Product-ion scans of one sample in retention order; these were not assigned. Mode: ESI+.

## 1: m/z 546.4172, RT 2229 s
mass/charge,I
488.2739,0.186
487.2773,0.193
291.2307,0.932
289.2469,0.114
248.2068,0.154
247.2049,0.546
245.1885,0.164
235.1317,0.118
209.1183,0.457
191.1053,0.129
184.0728,0.193
177.1118,0.628
165.0904,0.761
163.1161,0.150
147.0802,0.250
133.0861,1.000
121.0641,0.386
104.1058,0.186

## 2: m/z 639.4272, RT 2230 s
mass/charge,I
637.2206,0.338
629.0316,0.323
582.4002,0.462
581.4004,0.800
435.2072,0.308
386.2227,0.338
364.9259,0.308
311.2904,0.385
302.2211,0.323
296.9460,0.323
284.9151,0.323
283.2645,0.892
282.2935,0.354
246.1461,0.292
226.9545,0.815
184.0716,1.000
158.9634,0.477
104.1078,0.477

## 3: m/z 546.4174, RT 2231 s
mass/charge,I
487.2834,0.251
292.2354,0.172
291.2315,0.965
273.2229,0.182
247.2041,1.000
210.1207,0.138
209.1164,0.409
191.1029,0.138
184.0724,0.202
177.1131,0.424
175.1210,0.138
165.0908,0.473
149.0951,0.138
147.0790,0.399
146.9881,0.133
134.0896,0.192
133.0856,0.616
121.0646,0.641

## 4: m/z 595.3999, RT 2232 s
mass/charge,I
593.5334,0.212
592.4711,0.260
576.1253,0.452
560.5857,0.192
482.0737,0.260
357.0727,0.250
319.2234,0.231
283.2592,0.317
282.2701,0.192
269.2504,0.279
255.2476,0.202
247.1982,0.202
184.0860,0.404
165.0898,0.414
158.9638,0.192
141.0900,0.183
117.0909,0.231
104.1065,1.000

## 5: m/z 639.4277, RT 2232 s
mass/charge,I
637.0984,0.540
582.3889,0.540
581.3890,0.540
572.3656,0.540
430.9498,0.540
376.2338,0.460
375.2458,0.560
371.1810,0.500
337.1982,0.460
296.3056,0.480
285.2742,0.460
283.2687,1.000
236.1376,0.720
227.9542,0.620
226.9465,0.640
210.1103,0.480
184.0760,0.720
106.9553,0.460

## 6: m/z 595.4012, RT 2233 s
mass/charge,I
593.4753,0.419
592.4545,0.256
576.0994,0.279
515.4584,0.302
376.2504,0.244
331.1652,0.233
297.2827,0.442
291.2487,0.291
283.2612,0.395
269.2486,0.802
255.2240,0.244
226.9544,0.244
223.0588,0.244
184.0727,0.686
168.0740,0.291
159.0781,0.593
116.9855,0.233
104.1080,1.000

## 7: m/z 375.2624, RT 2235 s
mass/charge,I
373.2874,0.558
372.2751,0.442
312.3238,0.465
276.2039,0.581
269.8964,0.442
268.9777,0.954
250.1099,0.419
249.1120,1.000
248.1026,0.907
187.0732,0.791
157.0615,0.512
140.1023,0.512
127.0301,0.442

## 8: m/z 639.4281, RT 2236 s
mass/charge,I
582.3855,0.617
581.3876,0.734
375.2060,0.350
361.1567,0.350
355.9053,0.350
299.0187,0.367
283.2643,0.683
272.3122,0.350
264.2657,0.400
254.1515,0.350
226.9472,1.000
202.0791,0.350
184.0703,0.517
158.9626,0.517
153.0030,0.550
130.1049,0.400
110.1388,0.367
104.1075,0.350

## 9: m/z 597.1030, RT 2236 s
mass/charge,I
595.3801,1.000
539.3448,0.024
329.3117,0.022
305.3501,0.024
298.2775,0.022
227.9489,0.022
226.9510,0.069
225.0645,0.022
170.0930,0.023
166.1618,0.027
159.0790,0.024
158.9654,0.026
156.0764,0.035
138.0562,0.025
123.0817,0.022
111.0462,0.029
109.1001,0.024
106.9500,0.022

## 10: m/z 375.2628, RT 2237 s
mass/charge,I
373.2868,0.253
290.2100,0.151
289.1422,0.144
269.9878,0.144
268.9800,0.144
249.1067,1.000
248.1061,0.151
187.0759,0.130
127.0337,0.171
111.0378,0.164

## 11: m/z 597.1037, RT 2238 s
mass/charge,I
595.3787,1.000
595.0480,0.029
536.3432,0.025
521.2294,0.025
509.2302,0.027
402.9307,0.032
375.2561,0.031
362.9274,0.029
331.1724,0.025
325.2224,0.025
283.2732,0.027
267.2767,0.025
242.9408,0.033
227.9579,0.031
226.9510,0.098
213.0148,0.033
185.0880,0.027
158.9687,0.027

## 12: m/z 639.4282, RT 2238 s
mass/charge,I
637.6358,0.271
581.3954,1.000
561.3834,0.259
407.3084,0.259
389.2394,0.318
293.2302,0.423
283.2606,0.271
255.2335,0.223
242.9221,0.235
236.1193,0.282
227.9562,0.306
226.9520,0.576
185.0799,0.247
184.0793,0.423
166.0901,0.282
158.9608,0.388
104.1077,0.576
90.9777,0.259

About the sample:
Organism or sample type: Homo sapiens
Acquired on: maXis
Run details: method: maXis instrument, HPLC; material: sputum; clinical group: cystic fibrosis
Dataset: CF sputum HPLC CF v non-CF maxis
Repository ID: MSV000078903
